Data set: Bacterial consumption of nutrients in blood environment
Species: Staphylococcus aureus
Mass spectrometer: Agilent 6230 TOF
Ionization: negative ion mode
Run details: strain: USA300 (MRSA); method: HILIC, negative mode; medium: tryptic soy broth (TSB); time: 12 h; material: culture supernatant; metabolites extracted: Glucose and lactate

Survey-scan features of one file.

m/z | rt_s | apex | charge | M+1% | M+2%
833.271 | 74 | 6.5e4 | 1 | 42 | -
608.159 | 74 | 6.2e4 | 1 | 26 | -
416.130 | 75 | 5.5e5 | 1 | 19 | -
646.257 | 75 | 1.5e5 | 1 | 32 | -
203.017 | 75 | 1.1e5 | - | - | -
347.144 | 75 | 5.4e4 | - | - | -
179.055 | 76 | 1.1e6 | 1 | 8 | 2
133.013 | 76 | 1.3e5 | 1 | 5 | -
1108.044 | 76 | 1.1e5 | 1 | 31 | 7
210.053 | 76 | 8.9e4 | - | - | -
174.074 | 76 | 7.9e4 | - | - | -
207.003 | 76 | 5.6e4 | - | - | -
89.024 | 77 | 5.9e6 | 1 | 4 | -
125.000 | 77 | 3.7e6 | 1 | 4 | 33
135.029 | 77 | 6.9e5 | 1 | 5 | 2
133.049 | 77 | 4.3e5 | 1 | 6 | -
134.864 | 77 | 4.2e5 | - | - | -
132.867 | 77 | 3.8e5 | - | - | -
177.039 | 77 | 1.9e5 | - | - | -
147.029 | 77 | 1.6e5 | - | - | -
136.861 | 77 | 1.5e5 | - | - | -
243.967 | 77 | 1.0e5 | 1 | 19 | -
185.040 | 77 | 8.5e4 | - | - | -
196.037 | 77 | 7.5e4 | - | - | -
160.060 | 77 | 5.9e4 | - | - | -
213.015 | 77 | 5.9e4 | - | - | -
165.022 | 77 | 5.3e4 | - | - | -
187.041 | 78 | 2.4e6 | - | - | -
186.044 | 78 | 6.0e5 | - | - | -
188.049 | 78 | 2.3e5 | - | - | -
147.064 | 78 | 2.1e5 | 1 | 7 | -
183.041 | 78 | 1.4e5 | - | - | -
189.047 | 78 | 5.7e4 | - | - | -
119.034 | 79 | 4.6e5 | 1 | 5 | -
218.066 | 79 | 1.8e5 | 1 | 11 | 13
188.952 | 79 | 1.3e5 | - | - | -
774.330 | 83 | 5.5e4 | 1 | 43 | 13
264.081 | 86 | 5.3e4 | - | - | -
204.050 | 89 | 5.5e4 | - | - | -
433.088 | 89 | 5.3e4 | - | - | -
646.258 | 90 | 2.3e5 | 1 | 32 | 11
215.066 | 90 | 1.1e5 | - | - | -
248.076 | 90 | 9.3e4 | - | - | -
390.176 | 90 | 8.1e4 | - | - | -
176.054 | 90 | 6.8e4 | - | - | -
369.044 | 90 | 6.1e4 | - | - | -
443.177 | 91 | 3.9e5 | 1 | 23 | -
311.079 | 91 | 1.6e5 | 1 | 19 | -
590.228 | 91 | 6.3e4 | - | - | -
175.034 | 91 | 6.0e4 | - | - | -
483.245 | 92 | 1.7e6 | 1 | 28 | -
277.095 | 92 | 9.2e5 | 1 | 15 | 35
355.064 | 92 | 5.2e5 | - | - | -
241.118 | 92 | 5.0e5 | 1 | 14 | -
166.965 | 92 | 3.8e5 | 1 | 4 | -
339.094 | 92 | 3.1e5 | - | - | -
376.163 | 92 | 1.9e5 | - | - | -
271.990 | 92 | 1.5e5 | - | - | -
550.224 | 92 | 1.0e5 | - | - | -
184.975 | 92 | 9.6e4 | - | - | -
238.985 | 92 | 9.1e4 | - | - | -
377.157 | 92 | 8.9e4 | - | - | -
480.164 | 92 | 7.7e4 | - | - | -
451.154 | 92 | 5.3e4 | - | - | -
257.077 | 93 | 7.4e6 | 1 | 12 | 4
128.034 | 93 | 5.1e6 | 1 | 6 | 1
370.161 | 93 | 2.4e6 | 1 | 20 | -
469.230 | 93 | 1.2e6 | 1 | 25 | -
112.936 | 93 | 1.1e6 | - | - | -
501.202 | 93 | 4.5e5 | - | - | -
223.045 | 93 | 3.7e5 | - | - | -
168.980 | 93 | 2.1e5 | - | - | -
242.026 | 93 | 1.7e5 | - | - | -
174.039 | 93 | 1.5e5 | - | - | -
114.933 | 93 | 1.1e5 | - | - | -
144.029 | 93 | 8.8e4 | - | - | -
273.074 | 93 | 8.7e4 | - | - | -
598.271 | 93 | 8.7e4 | 1 | 38 | -
473.157 | 93 | 6.7e4 | 1 | 28 | -
476.154 | 93 | 6.2e4 | - | - | -
356.146 | 94 | 2.9e6 | 1 | 19 | 3
164.011 | 94 | 2.7e6 | - | - | -
209.029 | 94 | 2.6e6 | 1 | 7 | 2
226.011 | 94 | 1.1e6 | - | - | -
487.186 | 94 | 9.9e5 | 1 | 25 | -
166.008 | 94 | 9.0e5 | - | - | -
388.118 | 94 | 5.2e5 | - | - | -
275.088 | 94 | 1.8e5 | - | - | -
584.257 | 94 | 1.4e5 | - | - | -
554.283 | 94 | 1.4e5 | - | - | -
167.006 | 94 | 9.3e4 | 1 | 13 | -
616.231 | 94 | 8.9e4 | - | - | -
136.990 | 94 | 7.0e4 | - | - | -
213.007 | 94 | 6.2e4 | - | - | -
405.151 | 94 | 6.1e4 | - | - | -
441.201 | 94 | 5.5e4 | - | - | -
163.059 | 94 | 5.3e4 | - | - | -
455.214 | 95 | 2.0e6 | 1 | 24 | -
263.079 | 95 | 1.4e6 | 1 | 15 | 36
325.080 | 95 | 1.0e6 | 1 | 12 | -
227.102 | 95 | 6.9e5 | 1 | 13 | -
135.029 | 95 | 5.8e5 | - | - | -
499.204 | 95 | 3.7e5 | 1 | 28 | -
146.045 | 95 | 2.3e5 | 1 | 8 | -
357.052 | 95 | 2.2e5 | 1 | 12 | 10
295.052 | 95 | 2.2e5 | 1 | 15 | -
374.155 | 95 | 1.2e5 | 1 | 23 | -
540.267 | 95 | 1.2e5 | - | - | -
362.147 | 95 | 9.6e4 | - | - | -
365.104 | 95 | 8.3e4 | 1 | 28 | -
427.182 | 95 | 8.2e4 | - | - | -
197.012 | 95 | 6.3e4 | - | - | -
424.146 | 95 | 6.3e4 | - | - | -
407.163 | 95 | 6.2e4 | - | - | -
655.296 | 95 | 6.2e4 | - | - | -
393.144 | 95 | 5.0e4 | - | - | -
536.207 | 95 | 4.9e4 | - | - | -
341.048 | 96 | 5.3e5 | 1 | 14 | 12
237.984 | 96 | 3.5e5 | - | - | -
155.010 | 96 | 2.7e5 | 1 | 5 | 32
135.970 | 96 | 2.7e5 | - | - | -
149.044 | 96 | 1.9e5 | 1 | 6 | -
419.067 | 96 | 1.8e5 | 1 | 15 | -
454.122 | 96 | 1.3e5 | - | - | -
182.021 | 96 | 9.5e4 | - | - | -
468.138 | 96 | 9.3e4 | - | - | -
522.192 | 96 | 8.2e4 | 1 | 29 | -
244.023 | 96 | 7.7e4 | - | - | -
463.161 | 96 | 7.7e4 | 1 | 35 | -
180.981 | 96 | 6.2e4 | - | - | -
597.181 | 97 | 2.4e5 | 1 | 27 | -
426.103 | 97 | 1.9e5 | - | - | -
525.162 | 97 | 1.8e5 | 1 | 26 | -
348.132 | 97 | 1.7e5 | - | - | -
410.132 | 97 | 1.6e5 | 1 | 21 | -
541.155 | 97 | 8.0e4 | 1 | 33 | -
247.023 | 97 | 8.0e4 | - | - | -
350.129 | 97 | 6.2e4 | - | - | -
423.058 | 97 | 5.7e4 | - | - | -
307.006 | 98 | 6.5e5 | - | - | -
134.891 | 98 | 5.9e5 | 1 | 10 | 35
322.975 | 98 | 1.6e5 | 1 | 8 | -
210.913 | 98 | 1.1e5 | - | - | -
178.840 | 98 | 6.3e4 | - | - | -
321.019 | 98 | 5.7e4 | - | - | -
225.007 | 98 | 5.1e4 | - | - | -
508.115 | 98 | 5.1e4 | - | - | -
176.839 | 98 | 5.0e4 | - | - | -
194.945 | 99 | 4.5e5 | - | - | -
292.922 | 99 | 3.1e5 | - | - | -
210.958 | 99 | 5.5e4 | - | - | -
301.042 | 99 | 5.3e4 | - | - | -
132.945 | 100 | 5.6e5 | - | - | -
96.969 | 100 | 4.3e5 | - | - | -
557.132 | 100 | 2.6e5 | 1 | 25 | 12
134.940 | 100 | 2.2e5 | - | - | -
453.031 | 100 | 1.1e5 | 1 | 16 | -
439.017 | 100 | 7.6e4 | 1 | 14 | -
142.974 | 100 | 7.6e4 | - | - | -
261.064 | 100 | 7.1e4 | - | - | -
355.054 | 101 | 6.6e5 | 1 | 13 | -
341.039 | 101 | 4.4e5 | 1 | 12 | -
453.096 | 101 | 7.7e4 | - | - | -
371.024 | 101 | 7.5e4 | - | - | -
440.139 | 101 | 6.4e4 | - | - | -
292.998 | 101 | 6.0e4 | - | - | -
263.017 | 101 | 5.9e4 | - | - | -
459.157 | 101 | 5.7e4 | - | - | -
396.115 | 101 | 5.6e4 | - | - | -
467.115 | 101 | 5.5e4 | - | - | -
484.098 | 102 | 6.5e4 | - | - | -
686.175 | 102 | 6.3e4 | - | - | -
477.208 | 102 | 5.7e4 | - | - | -
61.988 | 103 | 3.2e5 | - | - | -
501.147 | 103 | 2.5e5 | 1 | 25 | -
487.131 | 103 | 1.6e5 | 1 | 21 | -
515.162 | 103 | 1.0e5 | 1 | 25 | -
379.028 | 103 | 5.0e4 | - | - | -
257.077 | 104 | 8.3e5 | 1 | 13 | 2
297.052 | 104 | 1.6e5 | 1 | 12 | -
168.989 | 104 | 1.6e5 | - | - | -
413.060 | 104 | 1.5e5 | - | - | -
427.076 | 104 | 1.4e5 | - | - | -
378.143 | 104 | 1.2e5 | - | - | -
349.054 | 104 | 8.9e4 | - | - | -
958.972 | 104 | 6.4e4 | 1 | 16 | -
463.195 | 104 | 5.1e4 | - | - | -
243.061 | 105 | 1.0e6 | 1 | 12 | 2
369.069 | 105 | 2.0e5 | - | - | -
165.039 | 105 | 1.6e5 | 1 | 7 | -
588.198 | 105 | 9.7e4 | 1 | 31 | -
291.097 | 105 | 6.5e4 | - | - | -
267.073 | 105 | 6.3e4 | 1 | 16 | 39
572.220 | 105 | 6.2e4 | 1 | 29 | -
586.235 | 105 | 5.4e4 | 1 | 29 | -
80.974 | 106 | 6.1e6 | 1 | 1 | 36
334.116 | 106 | 2.6e5 | 1 | 20 | 37
345.102 | 106 | 6.5e4 | - | - | -
386.119 | 106 | 5.6e4 | - | - | -
235.048 | 107 | 1.7e6 | 1 | 11 | 37
